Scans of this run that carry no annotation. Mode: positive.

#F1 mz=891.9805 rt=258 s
136.0720 50
137.0755 5
169.1290 16
181.0926 32
183.1444 13
197.1237 17
211.1387 16
258.1018 12
264.1272 9
275.0952 14
280.1583 5
292.1216 85
293.1243 14
310.2052 9
326.1635 6
342.2303 38
343.2325 8
404.1343 7
421.1613 65
422.1651 14
518.2118 7
615.8554 6
617.2779 13
681.4020 33
681.9020 25
682.4037 11
730.3592 19
731.3628 7
745.9214 11
746.4230 9
787.3773 7
799.4637 7
825.9332 9
826.4342 8
826.9363 5
891.9804 100

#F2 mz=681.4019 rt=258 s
70.0645 15
86.0947 17
129.0997 8
136.0734 13
155.0780 6
169.1293 100
170.1324 11
183.1439 28
185.1599 20
197.1231 68
198.1268 9
211.1389 20
213.1535 15
231.1645 18
310.2043 12
342.2299 20
367.2250 11
388.7333 6
404.7171 11
405.2175 7
441.2943 8
461.2603 10
461.7556 6
462.2652 7
496.7910 6
497.2926 6
510.7906 31
511.2894 14
511.7953 7
553.3309 6
559.3159 8
567.3277 12
567.8320 6
616.3630 6
623.8715 6
681.3997 29

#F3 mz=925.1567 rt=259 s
86.0951 24
101.0690 31
120.0776 18
129.0984 25
130.0622 23
136.0716 47
159.0884 100
183.1447 26
200.1341 23
211.1396 40
231.1653 29
233.1228 41
242.1441 18
261.1166 40
298.1107 27
315.1371 58
374.1973 18
424.1766 20
476.2764 18
568.3046 37
568.7991 18
589.3578 17
663.0141 20
663.3524 21
698.3604 39
698.8578 31
743.7297 20
848.1074 19
848.4376 26
848.7729 31
849.1083 17
881.4563 30
881.7920 24
910.4506 23
910.9507 25
925.1591 46

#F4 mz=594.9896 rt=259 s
70.0649 13
86.0947 17
116.0675 6
120.0767 6
132.0988 15
136.0720 100
137.0750 10
155.0768 9
169.1289 24
173.1243 7
181.0927 45
182.0949 5
183.1438 23
197.1234 20
201.1181 8
209.0874 6
211.1385 9
217.1281 6
227.0963 5
230.1065 6
258.0702 6
258.1021 9
264.1273 7
275.0969 15
280.1593 6
292.1219 56
293.1260 10
313.6835 4
337.2133 4
342.2301 6
393.2160 6
410.2402 7
421.1610 25
422.1640 7
467.2617 5
518.2106 6

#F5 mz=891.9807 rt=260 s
136.0720 62
137.0756 5
169.1294 22
181.0924 40
183.1447 16
197.1237 22
211.1386 17
258.1019 14
264.1275 10
275.0954 19
292.1218 100
293.1247 17
310.2044 12
326.1625 7
342.2298 40
343.2334 8
367.2245 6
404.1341 9
421.1614 66
422.1642 15
510.7893 6
518.2111 6
615.8566 6
617.2776 14
681.4016 30
681.9037 24
682.4048 10
730.3594 17
731.3622 7
745.9212 9
746.4214 8
787.3783 7
799.4627 7
825.9331 8
826.4379 8
891.9803 81

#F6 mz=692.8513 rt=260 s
120.0778 81
121.0799 8
169.0928 6
171.1079 4
199.1019 7
204.1290 11
217.1275 17
218.1319 4
219.1426 8
227.0970 31
245.1224 16
247.1367 10
267.1422 100
268.1457 20
295.1363 94
296.1394 21
298.1675 5
318.1730 5
326.1621 28
327.1661 5
351.1942 19
352.1961 4
374.1629 5
394.2022 30
395.2068 9
445.2315 6
450.2602 9
460.7380 9
461.2366 7
465.2399 7
471.2113 8
473.2261 8
570.2770 6
676.3506 39
677.3514 16
678.3508 4

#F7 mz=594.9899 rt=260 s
70.0643 19
86.0950 19
116.0680 8
120.0778 8
127.0852 5
129.0985 9
132.0992 12
136.0718 100
137.0768 8
147.0402 5
155.0766 9
169.1296 22
173.1246 8
181.0920 41
182.0948 5
183.1434 18
197.1226 16
199.1051 8
201.1188 11
211.1380 9
217.1289 10
227.0976 11
230.1064 6
241.0741 5
245.1200 5
258.1002 9
264.1296 6
275.0946 12
292.1218 41
293.1227 8
310.2060 6
337.2140 10
399.1926 5
421.1635 14
422.1676 5
581.3348 5

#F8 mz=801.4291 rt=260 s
70.0656 9
86.0949 11
110.0687 12
129.0995 7
130.0465 32
136.0717 8
147.0722 100
148.0757 7
183.1425 28
189.0845 9
211.1385 42
217.0762 26
243.1275 8
260.1533 78
261.1562 11
316.1419 10
324.2212 24
461.2709 9
461.7235 11
470.2845 76
471.2877 23
510.2495 8
559.2190 8
566.7858 12
567.2908 10
615.3138 33
615.8154 19
616.3184 7
671.8546 23
672.3046 11
672.3577 16
680.4205 7
728.3972 8
728.8959 7
781.3674 7
801.4287 10

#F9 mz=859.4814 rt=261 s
169.1287 70
183.1438 20
195.0712 18
197.1232 53
211.1385 30
212.0965 25
213.0818 18
230.1075 65
231.1639 38
240.0911 34
241.0757 20
258.1013 77
310.2039 27
338.1257 25
355.1514 22
409.1970 23
436.2071 20
437.1924 35
441.2960 37
454.2193 25
510.7891 18
559.3152 22
567.2986 24
615.8544 37
616.3575 29
672.3958 17
730.9327 52
731.4348 45
731.9382 23
744.4034 17
744.9022 18
800.9426 17
850.4764 42
850.9780 44
851.4764 28
859.4818 100

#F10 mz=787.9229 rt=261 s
110.0680 4
183.1443 3
187.1390 61
188.1420 7
211.1394 3
215.1328 27
216.1359 4
217.0759 4
229.1484 100
230.1511 13
251.1430 4
316.1444 2
316.1782 5
342.2279 2
365.1837 3
413.1928 3
431.2014 9
432.2056 2
439.2805 5
461.2747 3
478.2644 2
494.2238 4
502.2738 3
512.2568 3
530.2680 4
607.3039 5
608.3058 3
672.3003 3
673.8517 3
674.3519 2
680.8597 2
689.4150 3
708.3117 3
778.9172 2
779.4168 3
787.9243 8

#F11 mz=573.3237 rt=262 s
70.0641 15
86.0944 22
120.0773 16
121.0823 6
129.0632 9
129.0990 7
159.1120 6
167.0779 8
169.1291 34
181.0912 7
195.0716 13
197.1215 19
212.0974 18
213.0800 10
227.0974 6
230.1067 28
231.1661 9
233.1596 7
240.0900 16
241.0791 7
258.1003 13
337.2418 23
338.1228 8
343.2557 6
355.2537 100
356.2562 21
358.1516 7
373.2643 28
374.2704 9
399.6666 19
400.1690 6
409.1993 10
413.6641 7
437.1996 8
510.7843 5
511.2920 7

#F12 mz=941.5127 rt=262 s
136.0718 32
169.1290 10
181.0922 20
197.1233 10
211.1385 10
231.1640 12
258.1013 7
275.0952 9
292.1214 58
293.1243 9
310.2040 6
324.2196 7
421.1608 49
422.1638 10
441.2953 21
559.3156 6
615.8550 11
616.3568 7
617.2772 12
672.3960 7
730.3584 18
730.9340 19
731.3613 7
731.4351 16
731.9366 7
769.3908 7
787.3788 7
795.4538 7
795.9551 6
825.9323 17
826.4337 16
826.9348 9
882.4729 14
882.9747 14
883.4756 8
941.5132 100

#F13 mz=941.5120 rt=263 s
136.0717 42
169.1287 12
181.0919 25
183.1437 8
197.1229 13
211.1380 13
231.1639 14
258.1006 9
275.0949 11
292.1209 67
293.1236 11
310.2039 8
324.2190 7
421.1604 54
422.1633 12
441.2952 23
559.3143 7
615.8542 13
616.3564 9
617.2766 13
672.3943 7
730.3577 19
730.9333 21
731.3613 8
731.4344 16
731.9360 8
769.3905 8
787.3778 8
795.4526 8
825.9313 19
826.4330 18
826.9341 9
882.4722 15
882.9734 15
883.4749 9
941.5121 100

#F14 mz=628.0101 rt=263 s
70.0641 10
86.0947 29
118.0829 7
136.0718 100
137.0748 9
147.0397 4
169.1287 28
181.0919 52
182.0955 6
183.1436 14
197.1231 20
209.0859 4
211.1381 7
230.1071 5
231.1637 30
258.0693 6
258.1005 12
264.1271 9
275.0949 15
280.1590 6
292.1209 66
293.1237 11
310.2037 7
326.1617 5
393.2137 5
404.1349 5
410.2397 5
421.1602 31
422.1632 8
510.7898 8
511.2904 4
518.2100 5
559.3149 5
598.8096 5
599.3088 4
617.2751 7

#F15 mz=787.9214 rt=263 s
70.0641 3
86.0945 3
101.0689 2
110.0683 5
183.1438 3
187.1390 69
188.1413 8
211.1392 3
215.1327 28
216.1351 4
217.0758 4
223.1491 3
229.1481 100
230.1507 14
251.1434 5
316.1439 3
316.1785 6
342.2279 2
365.1836 3
413.1912 3
431.2018 8
439.2792 4
461.2746 3
478.2642 2
494.2240 4
502.2724 2
512.2532 3
530.2643 3
552.3591 2
607.3034 5
608.3065 2
672.3018 3
689.4149 3
706.3682 2
708.3142 3
787.9213 6

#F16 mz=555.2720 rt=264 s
70.0644 4
72.0803 3
86.0943 3
120.0776 100
121.0804 9
136.0712 10
141.0985 4
169.0917 8
199.1025 14
217.1277 24
218.1301 3
219.1426 25
220.1452 4
223.1013 23
224.1042 3
227.0965 34
228.0986 4
245.1217 22
247.1369 17
248.1409 3
249.1540 4
277.1477 3
298.1646 4
316.1560 6
318.1712 7
326.1620 16
327.1625 3
334.1682 6
374.1617 6
415.2236 4
443.2164 2
471.2103 12
472.2129 4
473.2278 5
534.2938 3
542.2498 5

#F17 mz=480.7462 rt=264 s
70.0650 9
86.0948 8
91.0520 6
119.0470 8
136.0718 100
137.0746 12
147.0401 7
167.0758 5
169.1292 13
181.0925 28
182.0971 4
195.0702 4
197.1242 4
209.0867 4
212.0960 4
213.0819 4
227.0956 6
258.0715 4
258.1029 4
264.1266 4
275.0956 8
292.1201 25
293.1239 6
338.1272 4
352.6541 4
388.1863 4
421.1601 12
436.7080 4
457.7198 13
458.2248 8
466.2344 5
466.7362 4
479.2422 4

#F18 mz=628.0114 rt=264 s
70.0647 17
86.0949 33
110.0685 8
118.0831 8
136.0718 100
137.0748 11
169.1291 29
181.0924 56
182.0965 7
183.1446 40
197.1234 20
211.1385 23
229.1110 8
230.1076 6
231.1647 34
245.1798 7
258.0704 6
258.1014 13
264.1278 9
275.0961 15
292.1213 71
293.1240 13
310.2047 6
342.2298 21
343.1526 13
393.2152 6
421.1614 34
422.1624 7
507.2813 8
510.7916 9
511.2925 6
565.2950 15
593.2889 23
594.2923 6
598.8102 6
617.2761 8

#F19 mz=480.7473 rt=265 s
70.0640 6
84.0435 3
86.0952 10
91.0524 6
119.0458 10
120.0766 5
136.0719 100
137.0741 12
147.0384 8
169.1279 14
181.0918 21
191.1153 4
202.0819 4
209.0879 4
227.0933 4
258.0693 4
258.1033 3
264.1275 4
275.0960 8
292.1219 19
293.1248 5
331.1549 4
352.6570 4
421.1589 9
424.1837 4
436.7030 3
445.2231 4
457.7201 15
458.2255 5
458.7272 4
466.2323 5

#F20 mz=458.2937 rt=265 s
70.0639 10
86.0946 10
110.0689 20
132.0977 7
138.0619 3
166.0568 22
178.1275 7
183.1450 24
206.0751 3
211.1385 19
212.1433 5
223.1495 26
233.1346 5
234.1172 22
235.1190 5
247.0756 5
251.1437 100
252.1462 15
261.1272 13
262.1300 3
279.1381 12
302.0577 6
308.1885 3
320.0684 11
324.2160 5
334.0844 11
335.0898 11
336.0978 3
342.2300 4
346.2191 4
348.1966 3
364.2253 68
365.2273 21
376.1884 38
377.1934 11
432.2879 4

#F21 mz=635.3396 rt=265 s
70.0644 5
84.0427 10
86.0946 25
101.0688 11
106.0482 5
110.0703 6
131.1157 5
136.0728 76
137.0737 7
147.0392 7
169.1281 6
181.0929 29
183.1438 17
187.1394 100
188.1418 12
197.1227 8
211.1395 14
215.1340 27
216.0917 24
216.1350 5
217.0756 33
230.1056 6
231.1666 7
234.1017 19
235.1067 5
242.1433 8
251.1419 5
258.0684 5
264.1299 5
275.0948 8
292.1211 18
421.1596 7
431.2038 5
503.2392 6
512.2488 6
607.3023 5

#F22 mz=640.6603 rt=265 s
70.0647 5
86.0939 9
120.0802 7
129.0979 11
136.0717 100
137.0765 11
147.0392 7
169.1262 12
181.0915 27
182.0919 5
183.1464 6
185.1599 4
187.1388 12
197.1239 12
201.1180 5
202.0773 5
211.1376 4
213.0812 5
217.0793 5
219.1084 7
227.0936 4
230.1110 5
241.0782 4
258.0975 8
264.1277 5
275.0951 5
292.1220 24
293.1270 5
332.1879 6
413.2054 5
421.1632 5
523.2695 5
525.9167 5
554.2367 10
580.2943 4
612.3199 7

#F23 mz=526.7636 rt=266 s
70.0649 8
72.0800 7
120.0777 100
121.0810 11
141.0983 9
166.0817 36
169.0931 17
199.1027 26
201.1167 4
217.1280 47
218.1312 7
219.1433 41
220.1464 7
227.0967 56
228.1004 8
245.1218 42
246.1256 7
247.1375 31
248.1408 5
265.1482 9
288.1631 6
296.1537 6
298.1664 5
300.1622 4
316.1581 13
318.1735 15
321.1875 4
326.1627 16
342.1721 4
374.1619 10
415.2239 9
443.2175 4
471.2132 18
472.2141 5
473.2256 6
491.2412 5

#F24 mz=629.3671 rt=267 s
70.0650 20
86.0947 33
110.0689 26
120.0780 15
132.1002 12
136.0721 100
137.0727 11
169.1302 34
181.0935 33
183.1445 77
184.1481 16
197.1240 26
201.1188 17
211.1393 40
223.1506 13
227.0961 13
229.1131 13
231.1647 30
245.1803 17
251.1428 17
258.1037 11
265.1104 27
275.0972 15
292.1226 60
293.1076 25
310.2009 15
342.2282 32
343.1536 29
365.1814 13
421.1597 16
507.2769 16
507.7834 13
565.2961 35
566.2966 13
593.2910 44
594.2966 20

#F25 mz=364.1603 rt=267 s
72.0809 5
93.0684 3
103.0516 15
120.0779 100
121.0816 8
171.0751 3
221.0870 3
222.0956 5
228.0973 4
230.0931 2
235.0903 2
262.1176 6
275.1187 2
284.1235 3
285.1204 8
286.1139 3
294.1215 3
301.0799 2
317.1314 7
319.0899 3
326.1361 35
327.1393 3
335.1476 3
340.1332 5
341.1412 3
349.1398 5
358.1477 3

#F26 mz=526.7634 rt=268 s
70.0643 7
72.0803 7
103.0512 4
120.0776 100
121.0812 9
141.0984 8
166.0818 30
167.0849 6
169.0929 19
199.1026 20
200.1054 4
201.1188 4
217.1275 43
218.1310 7
219.1432 36
220.1473 6
227.0967 52
228.1002 7
245.1222 37
246.1251 5
247.1374 27
248.1402 5
265.1484 6
288.1631 5
296.1513 5
298.1634 4
300.1620 4
316.1581 11
318.1728 12
326.1624 10
374.1609 9
415.2224 9
471.2128 15
472.2134 4
473.2262 5
491.2385 5

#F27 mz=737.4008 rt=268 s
70.0643 10
110.0687 11
171.0709 7
183.1444 63
184.1478 7
189.0820 14
211.1384 53
212.1418 8
217.0762 35
245.1795 21
251.1438 10
316.1422 13
342.2300 100
343.2334 21
365.1848 6
445.1820 7
461.2745 8
461.7239 12
462.2253 8
478.2657 6
494.2236 7
510.2485 10
552.3622 6
552.7927 6
559.2208 10
566.7891 13
567.2928 9
607.3044 10
615.3146 23
615.8157 19
616.3175 6
671.8550 7
672.3042 12
672.3541 5
706.3718 6
737.4023 5

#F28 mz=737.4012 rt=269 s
70.0647 13
86.0948 7
110.0683 13
171.0715 9
183.1445 71
184.1477 9
189.0823 17
211.1385 60
212.1414 8
217.0760 42
223.1499 6
245.1796 21
251.1432 14
316.1419 13
342.2298 100
343.2339 23
365.1841 9
405.1834 7
445.1840 8
461.2755 8
461.7233 11
462.2250 6
478.2632 6
494.2238 8
510.2466 9
552.7910 6
559.2216 11
566.7894 11
567.2911 9
607.3054 10
615.3140 21
615.8173 15
616.3171 6
671.8555 6
672.3040 13
706.3708 7

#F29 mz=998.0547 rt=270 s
101.0685 15
136.0719 15
169.1290 9
183.1446 8
197.1237 8
211.1385 14
230.1074 10
231.1637 13
249.1538 28
258.1017 37
277.1475 22
292.1222 13
310.2038 7
324.2199 9
405.2034 59
406.2059 13
421.1611 16
441.2970 30
442.2997 7
506.2489 11
534.2421 53
535.2462 17
615.8554 8
730.3590 14
730.9343 18
731.4360 13
843.4408 17
844.4449 9
882.4733 17
882.9769 17
883.4778 8
900.4614 8
939.0150 13
939.5179 13
940.0195 7
998.0535 100

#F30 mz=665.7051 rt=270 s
70.0640 27
86.0949 72
101.0679 36
118.0838 18
120.0770 15
129.0992 14
136.0722 100
169.1282 42
183.1434 50
197.1228 46
199.1011 16
199.1395 24
211.1380 44
217.1274 14
227.0958 17
230.1080 33
231.1630 71
232.1659 13
241.0731 21
245.1194 15
249.1536 89
258.1018 65
277.1490 39
292.1207 35
310.2031 14
342.2293 16
355.1526 13
405.2047 63
406.2056 15
421.1624 29
455.2539 16
510.7950 14
534.2443 44
535.2441 14
583.3093 20
616.3514 13

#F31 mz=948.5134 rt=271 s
136.0719 32
169.1292 30
183.1442 20
197.1236 31
211.1390 25
231.1643 31
273.1011 11
279.1267 80
280.1302 12
292.1219 26
307.1214 88
308.1235 15
310.2051 20
324.2197 15
436.1611 58
437.1640 14
441.2967 40
533.2108 15
559.3162 13
615.8569 27
616.3593 19
632.2792 23
672.3973 15
730.9342 39
731.4376 33
731.9377 17
745.3596 26
746.3643 13
802.3796 12
833.4355 18
833.9341 20
834.4362 12
889.9771 17
890.4757 17
890.9782 12
948.5138 100

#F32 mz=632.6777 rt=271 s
70.0652 14
86.0948 28
110.0688 8
116.0670 10
118.0831 12
120.0755 8
136.0728 58
137.0773 10
169.1278 32
170.1291 6
181.0944 10
183.1451 25
197.1236 32
202.0788 20
209.0855 7
211.1385 8
227.0955 9
231.1650 32
234.1075 8
243.1671 11
247.1019 7
273.1033 7
279.1258 100
280.1306 15
292.1219 10
307.1212 54
308.1227 8
310.2032 7
313.6844 6
326.1642 7
436.1623 14
461.2574 6
496.7866 6
510.7881 11
533.2106 8
559.3163 7

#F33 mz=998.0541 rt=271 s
120.0782 47
129.0984 26
136.0721 51
169.1284 35
183.1436 30
187.1396 100
197.1228 39
201.1179 38
211.1393 45
215.1337 32
226.1122 35
245.1095 34
249.1535 47
258.1028 53
263.1306 40
277.1448 27
292.1221 25
296.1879 32
300.1829 38
395.2198 31
405.2039 84
441.2985 45
534.2448 69
535.2428 26
583.3119 31
635.8374 40
636.3400 28
660.3296 33
711.8902 27
712.1434 45
730.9366 28
948.5165 26
948.8520 38
949.1885 28
949.5179 28
998.0472 81

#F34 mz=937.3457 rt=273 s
120.0777 34
129.0990 18
187.1394 100
188.1428 10
201.1184 16
215.1335 30
216.1306 10
226.1127 25
278.1427 12
296.1534 15
300.1844 15
354.2043 10
367.2248 11
395.2191 21
526.2561 15
592.3178 22
592.8198 16
660.3311 51
661.3327 19
673.3220 12
676.3658 14
711.6420 35
711.8932 57
712.1436 44
712.3942 28
712.6447 13
732.9072 12
759.3958 10
828.9421 10
830.4306 17
831.4578 12
880.2208 10
916.1707 18
916.5047 28
916.8375 24
917.1729 13

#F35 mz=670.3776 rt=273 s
70.0639 26
86.0951 51
129.0991 18
132.0980 33
136.0723 100
155.0758 14
159.0868 28
169.1295 61
173.1243 24
181.0925 40
183.1446 61
197.1229 28
199.1757 96
201.1172 16
211.1382 49
223.1506 14
227.1700 80
228.1710 16
240.0900 17
251.1418 17
258.1019 37
275.0981 18
292.1216 76
293.1228 16
342.2294 40
390.2271 23
391.2307 15
405.2063 16
421.1609 46
422.1606 14
461.2744 19
534.2416 19
647.3265 46
648.3218 15
654.3531 21
667.8234 17

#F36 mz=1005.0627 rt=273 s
120.0771 11
136.0722 29
169.1298 15
187.1398 13
197.1238 23
199.1751 27
201.1185 25
211.1389 15
227.1691 42
258.1021 21
263.1319 26
292.1216 46
296.1888 18
300.1843 28
342.2306 42
390.2295 22
395.2565 12
405.2044 12
407.2554 14
421.1620 40
518.2839 21
519.2827 14
527.2681 14
534.2432 18
583.3115 13
619.3307 15
638.3378 12
647.3235 65
648.3288 21
681.4011 19
681.9028 12
891.4796 12
956.5212 15
995.5785 19
996.5770 11
1005.0621 100

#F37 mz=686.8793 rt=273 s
70.0639 27
86.0944 18
110.0694 27
120.0789 12
129.1000 18
136.0723 11
183.1450 89
184.1486 8
187.1036 74
211.1387 73
212.1412 11
215.0953 23
223.1503 15
227.0975 11
244.0893 10
245.1791 21
251.1449 21
281.1142 8
326.1650 7
342.2307 100
343.2343 19
344.1343 17
345.1401 8
365.1828 12
458.1735 19
459.1804 11
459.7253 15
461.2711 10
494.2232 18
516.2677 13
543.2706 10
564.7919 18
565.2897 20
571.2619 27
607.3020 11
680.3180 15

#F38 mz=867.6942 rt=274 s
86.0955 9
110.0688 21
120.0772 30
159.1077 12
183.1442 12
187.1399 19
211.1376 11
212.1356 10
223.1495 86
224.1530 9
226.1126 20
251.1436 100
252.1456 14
278.1419 15
295.1334 18
295.1699 11
296.1536 15
313.1437 10
323.1629 35
363.1679 9
382.2002 10
392.1838 48
393.1871 12
395.2201 18
410.1929 26
411.1955 9
461.2743 11
491.2477 17
526.2570 15
543.3018 12
640.3500 48
641.3556 18
719.0342 8
850.1064 10
850.4385 12
850.7728 9

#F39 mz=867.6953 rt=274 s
70.0645 11
110.0689 20
120.0778 34
159.1084 12
178.1297 12
183.1439 12
187.1398 18
211.1391 13
212.1355 12
223.1495 78
224.1511 10
226.1124 14
251.1438 100
252.1456 14
278.1425 12
295.1329 17
296.1507 16
313.1408 10
323.1627 34
344.1747 12
367.2239 13
382.2002 11
392.1841 42
393.1808 11
395.2179 19
410.1931 25
461.2777 10
491.2470 19
526.2556 15
543.2980 11
640.3513 50
641.3524 17
673.3243 10
719.0353 9
850.1017 9
850.4376 9

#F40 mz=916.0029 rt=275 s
86.0950 16
120.0775 14
129.0985 16
144.0619 52
161.0876 100
169.1299 14
173.1238 16
183.1448 26
187.1393 86
197.1229 16
201.1179 26
211.1392 42
215.1325 46
217.1284 17
226.1119 15
226.1485 18
245.1214 15
274.1685 83
275.1731 16
296.1891 23
300.1837 29
324.2215 29
340.1541 26
342.1719 13
431.2043 19
453.2313 16
455.2523 15
484.3009 88
485.3034 27
583.3069 22
638.3346 15
722.3777 15
778.9182 16
779.4133 15
835.4537 16
916.0013 34

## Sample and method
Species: Mus musculus
Acquired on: impact
Method: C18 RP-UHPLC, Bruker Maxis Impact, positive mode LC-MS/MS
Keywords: GNPS, Metabolomics, mus musculus
